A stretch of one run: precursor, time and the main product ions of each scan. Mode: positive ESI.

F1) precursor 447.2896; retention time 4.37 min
       mz        RA
 106.9398        18
 127.0968        14
 128.0545        12
 138.1841         9
 155.1880         5
 160.9228        21
 173.1730        15
 180.0149        22
 278.8945        17
 289.0497        18
 324.9854        14
 330.1617         7
 368.8816        12
 370.8874        20
 400.7133         2
 439.7731        14
 447.2921       100

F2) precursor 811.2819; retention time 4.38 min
       mz        RA
 121.9423        11
 156.9483         8
 243.0467         7
 257.0313        11
 261.9236         6
 287.1343         7
 313.1403         8
 321.9928         8
 336.8750         7
 339.0850        10
 359.1494         8
 367.1418         7
 391.2400         6
 395.1544        15
 396.1637        12
 413.2725         8
 415.1439         7
 416.8610         8
 416.9423         6
 417.0398         6
 417.1464       100
 418.1475        27
 418.4514         6
 419.0256         7
 419.2008         9
 419.7825         6
 423.1260         9
 425.8940         6
 428.8976         9
 435.1649         6
 444.8169         7
 467.0284         8
 600.2629        16
 601.2419         9
 650.6774         6
 674.3024         8

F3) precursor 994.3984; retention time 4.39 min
       mz        RA
 237.7974         3
 242.0533         8
 367.1344        23
 368.1346         8
 369.1263         4
 466.1083         4
 600.2594       100
 601.2623        52
 602.2663        13

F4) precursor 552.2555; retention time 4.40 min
       mz        RA
 105.0894        27
 108.9227        31
 146.0234        36
 175.0480        30
 179.0842        35
 191.0308        28
 193.0608        40
 203.0763        85
 217.0829        34
 218.0939        41
 222.0886        88
 232.1092        28
 244.1246        34
 246.1032        35
 250.0892        28
 251.0864        31
 258.8853        33
 259.1351        28
 261.1414        34
 270.9318        38
 272.1149        35
 301.1371        32
 301.1765        35
 303.0861        34
 319.1526        36
 363.1320        28
 375.1927        32
 391.1403        59
 392.1472        36
 407.1614        37
 435.1552        60
 491.2037       100
 492.2064        33
 493.2403        28
 496.1087        29
 552.2594        32

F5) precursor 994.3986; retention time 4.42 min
       mz        RA
 126.0904         4
 132.9861         3
 179.1241         4
 188.8556         4
 242.0549        10
 243.0497         3
 243.0808         5
 254.0629         3
 296.0143         3
 334.1553         4
 339.1069         4
 349.1253         5
 351.1267         4
 366.2334         4
 367.1410        28
 368.1429         8
 369.1513         7
 478.2564         4
 536.3470         3
 539.0422         3
 540.8597         3
 557.2565         3
 558.2435         3
 571.2358         5
 582.2770         4
 582.4595         3
 600.1499         4
 600.2585       100
 600.6725         3
 601.2592        41
 602.0560         3
 602.2646         6
 617.4531         4
 690.7797         4
 898.1378         3
 901.7858         3

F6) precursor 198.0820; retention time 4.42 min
       mz        RA
  97.9691        21
 105.0669        28
 117.0688        23
 119.0497        23
 120.9596        25
 121.0385        19
 135.0551       100
 135.1431         8
 136.0561        25
 140.9066        27
 143.0909        19
 147.0515        25
 148.0537        31
 149.0635        23
 156.9508        23
 156.9695        28
 160.9859        26
 162.0659        24
 170.0728        24
 175.0404        70
 176.0462        71
 184.0859        19
 189.0528        25

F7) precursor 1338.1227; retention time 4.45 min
       mz        RA
 163.0328         9
 175.0402        20
 372.1611        15
 413.2604        19
 414.2847        13
 417.1457       100
 418.1434        23
 419.1357        18
 431.1016        11
 511.1742        16
 600.2264        18
 600.2605        14
 601.2313        11
 623.8894        11
 634.8089         6
 640.2865        21
 759.9182        12
 761.9330        11
 766.7366        14
 778.1202        26
 794.6179        14
 808.9207         8
 834.7031        15
 835.7385         8
 848.7924        15
 861.7721        21
 898.8362        15
 918.1885        13
 943.9493        11
 944.0043        15
 952.1855        17
 976.8785        15
1002.6753        18
1090.8535        16
1090.9061         9
1153.5118        15

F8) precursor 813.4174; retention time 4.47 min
       mz        RA
 113.0259        15
 126.0950        12
 234.1168        12
 242.0489        28
 243.0531        22
 254.0663         9
 268.0764        15
 280.0726        10
 294.9096        13
 339.1047        10
 341.9427        12
 367.1420        60
 368.1325        12
 375.7291        11
 401.0166        12
 408.1785        10
 419.7434         9
 435.1736         9
 441.8169        12
 465.1983         9
 468.1090        13
 480.0868         9
 483.3368        12
 508.9810        11
 527.9504        16
 557.2618         9
 579.3087         9
 599.8368        11
 600.2612       100
 601.2647        52
 601.3537        13
 602.2463        10
 603.2701        12
 616.2230        10
 617.2610         9
 731.0485        16

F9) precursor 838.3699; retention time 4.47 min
       mz        RA
 184.8755        16
 246.7877        23
 254.0536        19
 281.0709        17
 293.9500        12
 296.8233        11
 324.1252        16
 337.0945        20
 351.4255        18
 360.8528        17
 362.8253        18
 367.1390        37
 368.1217        15
 371.1177        20
 398.8633        11
 430.1190        15
 461.0181        12
 484.1335        16
 491.2052        15
 493.1833        14
 539.6807        21
 599.6808        10
 600.0805        14
 600.2596       100
 601.2576        33
 601.3488        16
 602.2694        19
 603.2440        14
 606.7393        13
 622.2504        15
 626.8264        14
 634.2328        12
 662.2638        10
 771.9760        14
 820.3071        12
 836.0210        14

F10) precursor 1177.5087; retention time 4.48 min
       mz        RA
 367.1391        10
 600.2600       100
 601.2639        35
 602.2651        11

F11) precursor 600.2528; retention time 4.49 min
       mz        RA
 126.0908        18
 128.1085         6
 147.0752         6
 159.0372         6
 165.8248         6
 190.8878         6
 194.0271         5
 199.0475         5
 212.0569         7
 242.0549        28
 243.0567        16
 250.0940         5
 254.0542        13
 258.0662         7
 268.0729         7
 269.0778         6
 283.0915         6
 284.1305         5
 294.1272         5
 324.1374        11
 327.3865         6
 330.9723         5
 338.1255         5
 339.1138        19
 339.1546         5
 340.1083         6
 349.1279         6
 355.9054         6
 366.4240         5
 367.1400        72
 368.1416        14
 368.6714         5
 369.1506         6
 479.1318         5
 529.0616         6
 600.2607       100

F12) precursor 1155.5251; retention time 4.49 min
       mz        RA
 203.0838         5
 234.1288         4
 244.1184         4
 258.0881         3
 434.1508        31
 435.1566         9
 491.2084        19
 492.2053        10
 493.2084         4
 493.2379         6
 561.8515         3
 578.2767       100
 579.2837        44
 579.4080         4
 580.2845        11
 581.2942         5
 600.2535         4

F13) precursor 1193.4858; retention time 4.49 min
       mz        RA
 213.7849         5
 245.1301         6
 296.0143         6
 339.9468         5
 352.3212         9
 365.1031        10
 367.1482         5
 435.9001         9
 449.9485         5
 451.8587         7
 479.7332         5
 505.7930         6
 525.1548         6
 533.6448         9
 573.9172         6
 575.6493        11
 576.6573         5
 594.4862         8
 595.2581         7
 598.2676         8
 600.2644        14
 601.2586        12
 602.2368         5
 615.9902         5
 616.2346       100
 617.2303        38
 618.2216        15
 618.2411        12
 619.2490         9
 620.2506         5
 702.1091         6
 790.0014         6
 802.1645         5
 873.8437         6
 930.6840         6
1152.4775         6

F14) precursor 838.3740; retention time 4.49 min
       mz        RA
 126.0963         9
 137.0610        10
 242.0564        26
 243.0589        10
 258.1077         6
 272.1026         8
 299.8482         7
 311.1079         7
 324.1320         6
 332.1864         8
 339.1107        17
 350.1276         9
 351.1380         8
 366.8927         7
 367.1378        38
 383.0906         8
 434.0944        10
 479.5239        14
 510.7376         8
 510.7871         9
 524.2841         6
 549.7693         7
 554.8396         7
 573.2308        10
 576.5331         7
 598.8860         7
 600.2581       100
 600.3337        13
 601.2599        59
 602.2271         7
 602.2733        11
 603.2780        10
 622.0661         8
 651.6982        10
 679.2263         9
 689.2138         7

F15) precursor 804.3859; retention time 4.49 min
       mz        RA
 126.0936         9
 167.9743         6
 173.1703         5
 227.1318         6
 242.0510         8
 251.0801         6
 254.0502         4
 260.0202         6
 268.0696         7
 283.0945         8
 296.1308         5
 312.1233         6
 324.1349         6
 339.1107        11
 340.1102         7
 367.1437        16
 368.1401         5
 369.1425         5
 391.1337         5
 392.1421         7
 397.1793         7
 481.1859         5
 487.1158         8
 487.8976         7
 513.1874         6
 520.0590         7
 557.1297         7
 600.2570       100
 601.2574        45
 602.2572        10
 611.4197         5
 617.1961         4
 622.2349         6
 635.8321         5
 679.2056         6
 785.6329         6

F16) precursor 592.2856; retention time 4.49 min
       mz        RA
 146.0256        28
 169.0802        33
 175.0507        23
 187.0901        33
 188.0796        38
 190.0336        26
 201.0340        27
 203.0818        65
 222.1026        24
 230.8875        33
 233.1248        22
 241.9310        21
 258.0854        39
 259.0975        41
 259.1320        29
 260.8521        22
 265.0574        20
 272.1047        25
 273.1016        61
 290.1505        23
 311.1571        20
 341.0927        23
 342.1411        24
 432.8347        24
 434.1566        39
 443.3321        33
 461.9882        30
 491.2198       100
 492.2052        25
 493.9832        22
 495.0277        25
 496.1310        20
 497.2443        24
 506.9081        22
 508.7740        33
 527.1590        31

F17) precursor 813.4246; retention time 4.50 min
       mz        RA
  94.9685         9
 160.1313        12
 195.0404        14
 199.1000        10
 208.1023        14
 242.0593        10
 254.0496         9
 255.9698        10
 256.7410         8
 316.0845         8
 324.1392        12
 325.2832        14
 340.1046         9
 349.1256        15
 367.1360        26
 376.1455        13
 424.8431        11
 429.1532        12
 434.1524        13
 455.7721         8
 464.1811        10
 481.2819         9
 513.6249         9
 557.2519         9
 559.7495         8
 571.6451        16
 599.9935         9
 600.2637       100
 600.9432        11
 601.2635        34
 602.2711        16
 602.3687        10
 605.6263         9
 636.0128        10
 676.3454         9
 680.2018        12

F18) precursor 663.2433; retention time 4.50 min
       mz        RA
 126.0891        26
 189.1155        35
 201.0312        23
 243.0622        26
 244.1090        25
 264.0668        24
 302.0614        24
 304.0814        28
 316.0703        26
 316.9201        29
 323.1259        24
 326.1058        27
 339.1107        25
 346.1123        53
 347.1216        26
 355.1099        37
 362.1126        22
 367.1423        47
 368.1519        31
 383.9403        22
 404.8435        25
 435.1358        26
 457.9715        24
 530.9128        30
 542.2864        25
 574.1938        27
 578.2595        22
 578.2978        23
 580.5782        45
 600.2497       100
 601.3043        24
 602.2319        23
 602.2759        22
 615.5556        22
 615.7482        31
 616.2471        30

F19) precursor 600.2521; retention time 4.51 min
       mz        RA
 107.9714         6
 119.0042         8
 120.1271         7
 126.0924         9
 128.1031         9
 146.0247         8
 155.0120         8
 178.1399         8
 210.0502         9
 235.1286         7
 240.3023         7
 242.0519        21
 243.0523         8
 254.0512         7
 255.0472         7
 268.0742         7
 274.1135         8
 278.0542         7
 283.0884         7
 300.1378         8
 311.1219         8
 313.1332        11
 337.1380         7
 338.1328         7
 339.1068        17
 349.1300         9
 357.1004         8
 360.8109         8
 367.1403        64
 368.1433        13
 395.1431         8
 496.9780        11
 508.7964         7
 545.5635         6
 547.1033         7
 600.2598       100

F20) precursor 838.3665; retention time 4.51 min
       mz        RA
 123.1166         5
 126.0924         7
 135.0043         4
 149.9031         4
 236.8714         6
 237.0124         5
 242.0560         7
 243.0529         5
 248.9684         4
 254.0530         5
 259.0935         4
 275.2899         5
 288.1552         4
 319.9354         4
 324.1253         4
 325.1432         5
 338.8065         4
 350.1094         4
 367.1375        22
 368.1393        13
 393.1477         5
 422.0500         4
 457.1839         4
 468.9788         4
 565.0357         5
 578.9345         4
 582.1187         5
 597.2798         5
 600.2576       100
 600.3695         6
 601.2638        28
 601.3482         5
 602.2586        12
 605.0730         4
 655.9272         5
 690.2307         5

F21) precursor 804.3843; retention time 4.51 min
       mz        RA
 126.0891        12
 151.1704        11
 156.9483        11
 228.0264        12
 228.1256        11
 242.0493        12
 254.0533        32
 255.0631         8
 261.0964        14
 284.1003         9
 339.1363        15
 350.1205        19
 351.0223        11
 367.1423        33
 369.1339        12
 394.8109         8
 414.8438         9
 491.2488        11
 515.1009         8
 524.2157         9
 556.9559        10
 557.2660        16
 563.1638         8
 571.1741         8
 578.2894        11
 579.1118        10
 595.7486         9
 600.2556       100
 600.9774        11
 601.2548        43
 602.2715         8
 603.2590        10
 616.2521        11
 631.0784        11
 658.6571         8
 728.7411         9

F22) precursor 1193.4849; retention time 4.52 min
       mz        RA
 135.0020        24
 243.0963        26
 268.1739        18
 272.9273        26
 280.0657        36
 383.1295        20
 408.9746        26
 431.0271        22
 434.1524        24
 437.7386        23
 513.1814        32
 514.2024        20
 552.0677        24
 581.2067        18
 583.8535        29
 596.3705        20
 600.2549        21
 601.2701        28
 608.6276        32
 615.4865        42
 616.2354       100
 617.2382        38
 618.2382        39
 656.7380        16
 676.8372        20
 706.2497        26
 717.0702        16
 724.5778        20
 857.6927        14
 896.8024        24
 930.2955        21
 947.8849        25
 976.5361        20
1008.1464        19
1091.8723        30
1107.8322        16

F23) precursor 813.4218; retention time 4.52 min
       mz        RA
 126.0932        16
 135.0020        20
 242.0517        18
 243.0715        17
 254.0565        19
 288.1605        17
 300.9037        17
 324.8885        16
 360.0703        13
 367.1377        60
 367.8082        14
 368.1404        10
 370.3394        11
 371.1557        14
 494.9923        15
 520.8718        12
 523.9104        12
 532.7119        15
 539.0007        12
 546.7681        14
 549.7787        11
 561.1111        11
 565.8260        12
 572.7783        11
 580.7125        15
 587.8036        14
 593.0750        17
 594.1175        16
 596.5650        12
 600.2541       100
 600.3432        12
 601.2570        45
 602.2576        13
 604.2361        16
 728.2093        11
 790.0685        14

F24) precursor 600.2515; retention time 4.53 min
       mz        RA
  98.0657        19
 121.0780        12
 126.0937        12
 131.0721        14
 137.1077        17
 145.1003        11
 197.9643        12
 198.0484        11
 201.0285        11
 202.0400        13
 203.0852        11
 212.0860        13
 225.1087        12
 242.0586        47
 254.0524        42
 255.0728        13
 258.0424        11
 263.1621        14
 272.1060        34
 305.1793        12
 311.1153        12
 320.1207        15
 324.1179        12
 327.7614        12
 339.1086        11
 349.1299        23
 350.1329        12
 367.1384       100
 368.1439        22
 369.1449        11
 399.1493        16
 405.3484        11
 429.5163        16
 492.2598        12
 511.3048        13
 597.3093        15

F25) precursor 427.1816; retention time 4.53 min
       mz        RA
 107.0618       100
 108.0708        29
 115.0449        17
 135.0555        53
 136.0603        42
 161.0112        26
 180.0123        17
 205.0523        41
 206.0686        17
 217.0511        23
 226.9429        26
 231.1085        15
 240.1019        16
 245.0412        23
 251.0172        22
 252.8747        27
 261.1075        47
 261.1898        12
 261.7885        18
 262.7135         6
 265.0381        18
 273.1002        22
 282.1079        25
 320.8975        23
 332.7890        13
 333.7336        12
 334.8279        17
 335.2370         4
 339.1015        32
 342.0419        19
 360.0214        19
 379.1083        16
 395.1618        18

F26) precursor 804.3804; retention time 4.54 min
       mz        RA
 171.0867        25
 272.2702        37
 275.0490        17
 324.1358        26
 345.3035        34
 352.1122        25
 365.9024        19
 367.1179        32
 367.1789        33
 415.8378        24
 433.2035        21
 438.4763        11
 446.7543        15
 481.1512        39
 486.7599        16
 489.0591        41
 498.8213        21
 503.8078        21
 516.8236        10
 524.8314        36
 536.7715        10
 540.8046        29
 541.8372        30
 587.2635        26
 600.0948        20
 600.2579        52
 601.2646       100
 602.2713        29
 602.9602        13
 684.7413        16

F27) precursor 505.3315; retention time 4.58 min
       mz        RA
 201.1807         5
 203.1049         5
 212.9301         9
 250.1096         2
 282.3116         8
 300.7758         6
 324.0316         8
 341.2175         7
 347.8041         4
 354.8660         6
 361.2192         4
 388.1321         2
 399.3398         2
 408.9584         6
 409.8806         7
 410.6869         6
 429.2025         7
 429.7758         6
 439.1346         6
 447.2757         5
 454.9989         6
 475.9913         5
 485.8553         3
 489.3889         5
 495.4438         6
 496.1219         1
 500.0173         4
 502.3208         5
 503.2669         8
 505.3352       100

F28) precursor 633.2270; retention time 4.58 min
       mz        RA
 112.0928        34
 128.9569        49
 130.0940        32
 140.9904        41
 201.0254        41
 201.1129        28
 202.9886        52
 218.0957        34
 236.1612        31
 240.8733        28
 257.0408        27
 258.0587       100
 259.0582        29
 260.0554        41
 277.1582        52
 278.1655        47
 286.8847        52
 309.1835        34
 327.1056        33
 331.1611        40
 348.1844        28
 351.0334        41
 357.1041        47
 368.0944        35
 388.9246        30
 388.9599        34
 414.1548        35
 424.0311        31
 430.2504        44
 445.3667        32
 452.8279        28
 459.9241        30
 471.0886        48
 530.1744        28
 551.2167        34
 630.4683        28

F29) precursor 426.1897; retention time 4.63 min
       mz        RA
 152.9471        71
 155.1828        16
 192.1738        60
 217.0387        63
 235.9714        55
 240.1150        86
 241.0553        69
 242.1660        27
 245.0394        60
 262.0875        63
 266.0852       100
 267.0893        61
 281.8400        65
 285.9244        58
 295.1961        45
 300.2822        29
 302.9576        55
 321.9316        19
 331.2325        44
 333.0825        58
 336.9183        63
 339.1065        48
 375.1112        32

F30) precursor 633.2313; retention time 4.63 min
       mz        RA
 112.0705        59
 138.0968        21
 141.0648        26
 154.0815        28
 157.9046        19
 167.0854        29
 183.1175        25
 201.0362        32
 218.1337        19
 227.0864        24
 246.8716        29
 258.0617       100
 259.0579        22
 260.0648        26
 274.1349        27
 277.1539        81
 278.1600        23
 297.0901        29
 319.1664        24
 330.1974        28
 331.1420        30
 331.1672        26
 348.1825        21
 348.8699        22
 367.1439        21
 375.8903        24
 383.1173        22
 394.8340        22
 397.9684        20
 421.0931        20
 431.2290        22
 448.2986        28
 472.1385        21
 476.1081        24
 508.7957        33
 536.8351        20

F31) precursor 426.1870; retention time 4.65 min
       mz        RA
 107.0839        29
 125.0408        35
 149.0586        44
 155.0813         9
 178.0601        12
 192.9860        35
 196.8372        25
 199.0606        33
 207.1526        30
 220.9295        28
 233.0244        22
 237.9446        14
 240.1047        23
 241.1081        46
 244.9399        33
 251.1367        30
 257.1237        24
 266.1016        51
 266.9041         9
 284.1429        46
 292.9063        28
 313.2035        17
 313.3339         6
 324.0458        30
 339.2351        12
 342.1630        11
 349.9453        29
 379.0420        28
 395.1548        35
 406.3102        27
 408.1859        25
 409.1757        28
 416.7632        20
 426.1898       100

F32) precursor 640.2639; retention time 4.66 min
       mz        RA
 155.9674        27
 158.0223        23
 164.9366        24
 169.0697        25
 201.0282        25
 203.0858        28
 204.0874        28
 212.0916        32
 214.9708        28
 215.0846        25
 218.1016        30
 232.1229        52
 250.0921        32
 258.0924        45
 262.0845        34
 278.8943        25
 297.1011        28
 310.8621        29
 328.1142        29
 333.0755        25
 342.0820        26
 374.1870        32
 393.9648        29
 453.9594        24
 454.8503        24
 456.0481        40
 484.9388        34
 490.7502        38
 491.2099       100
 492.2153        64
 493.1782        27
 494.7441        32
 602.9009        28
 625.1074        31
 637.1473        25
 638.0770        24

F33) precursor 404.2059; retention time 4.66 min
       mz        RA
  94.9568        21
 144.0811       100
 144.1141         5
 145.0837        22
 161.1197        17
 172.0850         6
 195.9279        15
 219.1375        14
 233.1216        16
 256.9418        16
 289.8588        16
 304.8870         9
 318.3317        12
 318.8575        16
 320.7224         8
 345.1996        19

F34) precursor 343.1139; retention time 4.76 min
       mz        RA
 104.0580        34
 107.0550        37
 142.1164        31
 143.0242        33
 153.0185        30
 155.0168        33
 155.0391        34
 159.0440        64
 161.0615        33
 171.0083        35
 171.0361        39
 177.0535        58
 178.0600        30
 185.1025        34
 193.0164        30
 194.0397        35
 196.0309        41
 205.9911        33
 217.9839        45
 218.9901        30
 220.0369        29
 228.0412        33
 229.0470       100
 231.0022        28
 231.0506        33
 233.9884        29
 235.0002        30
 237.0213        29
 240.1015        30
 245.0114        50
 252.0426        35
 264.0083        42
 286.0995        30
 299.0488        35
 317.1147        31
 323.0715        32

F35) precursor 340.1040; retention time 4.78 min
       mz        RA
 102.9881        10
 103.0531        22
 119.1495         9
 131.0468        18
 143.0194        12
 159.0450        66
 160.0468        24
 163.0377        10
 171.0139        17
 172.0164        10
 176.9966        10
 177.0555        45
 183.1795        13
 189.0354        18
 192.9776        12
 193.1712        11
 194.0214         9
 205.0349        22
 205.1578        10
 207.0661       100
 208.0673        10
 214.0341         9
 214.9988         9
 215.9991        10
 219.0685        10
 220.0442        11
 224.0823        10
 229.0481        25
 249.0278        12
 251.0237        19
 263.0261        16
 263.9949         9
 267.0167        20
 271.0429        11
 287.0564         9
 328.0455         9

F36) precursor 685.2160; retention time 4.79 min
       mz        RA
 106.1222         5
 112.9919         5
 159.0470         9
 164.9903         6
 181.0792         4
 196.0701         4
 216.1602         4
 228.9259         4
 229.0452        45
 230.0505         5
 232.2595         4
 233.0123         5
 239.0310         7
 240.0369         4
 243.9659         5
 252.0049         4
 255.7787         4
 280.2388         5
 317.0795         4
 336.6776         6
 338.0375         5
 343.1163        30
 344.1242        12
 345.1240         8
 355.1042         4
 365.0980       100
 366.0985        12
 368.0983         4
 378.0875         8
 380.0774         4
 381.1957         5
 383.1177         5
 454.0655         4
 485.5089         5
 533.5987         6
 681.8636         4

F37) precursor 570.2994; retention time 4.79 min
       mz        RA
 127.0429         4
 130.0350         4
 185.2110         6
 192.2127         5
 211.0957         4
 226.2536         5
 229.0484        11
 230.0384         4
 233.1187         4
 249.1474         5
 250.1818        13
 251.1778         8
 251.2188         6
 252.2356         6
 253.0866         3
 254.1040         4
 263.0779         4
 269.0350         6
 283.1249         4
 289.8419         7
 304.1230         5
 312.8163         5
 318.9570         4
 320.9186         7
 343.1168       100
 344.1178        14
 361.1208         7
 363.0978         4
 372.2185         4
 377.0840         5
 388.0655         4
 426.1198         4
 474.1781         4
 513.1963         4
 536.8403         4
 568.2329         3

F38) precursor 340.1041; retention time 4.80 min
       mz        RA
 103.0527        19
 117.0301        20
 121.0823        20
 126.0109        28
 131.0515        41
 135.0834        24
 153.1295        22
 157.0555        20
 159.0121        20
 159.0433       100
 174.0015        28
 175.0033        21
 177.0508        22
 178.9563        20
 180.0407        23
 185.9891        25
 195.0622        20
 196.0757        23
 198.0314        20
 207.0672        78
 211.0263        24
 215.0526        26
 220.0376        26
 227.0027        30
 229.0503        70
 233.0099        37
 245.0209        29
 247.9958        20
 251.0170        19
 252.0302        20
 266.0238        48
 267.0180        19
 301.0659        19
 303.0029        20
 315.0944        31
 333.1022        22

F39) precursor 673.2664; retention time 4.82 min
       mz        RA
 112.0772        53
 112.1029        26
 113.0828        30
 120.0093        32
 152.1140        44
 165.1039        28
 171.0969        31
 176.0368        27
 210.0524        26
 212.0523        39
 226.0590        28
 232.0794        43
 234.1590        28
 242.1104        26
 258.0613        58
 277.1548        89
 315.9534        28
 320.7332        39
 331.1634        29
 351.1453        31
 370.2129        27
 371.2322        30
 388.2242       100
 389.2213        32
 393.1163        42
 400.1006        31
 401.8255        32
 404.3949        30
 469.2452        44
 470.2373        28
 470.2672        28
 624.6149        27
 626.2631        43
 627.2719        32
 629.1246        26
 673.2735        28

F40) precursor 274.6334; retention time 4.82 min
       mz        RA
  95.1198         7
 119.0606        35
 120.0452        58
 121.0538         7
 122.0500        10
 128.1051         8
 133.0710         8
 145.1313         9
 150.0980        11
 159.0397         7
 171.9780        12
 177.1017        48
 177.8663         9
 178.1111        11
 179.1080         7
 193.8497        11
 202.1303         8
 203.7975         8
 206.0083         7
 216.0694         8
 216.0899         8
 217.0887        13
 223.7786         9
 228.0925         7
 230.0991        10
 239.0819         8
 241.0928         9
 241.1174         7
 242.0842        24
 243.0892        13
 255.0956        12
 256.0991        72
 257.1093       100
 258.1097        32
 259.8757         7
 260.0746         8

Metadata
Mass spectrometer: maXis
Study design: Spectral library of NIH Natural Product Library compounds, each acquired as a single pure compound at 10 µM in methanol by LC-MS/MS. There is no biological comparison; the runs serve as reference spectra.
Material: natural product library compound MLS001160036
Method: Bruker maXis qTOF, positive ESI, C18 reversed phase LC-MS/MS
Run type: standard
Dataset: NIH Natural Products Library
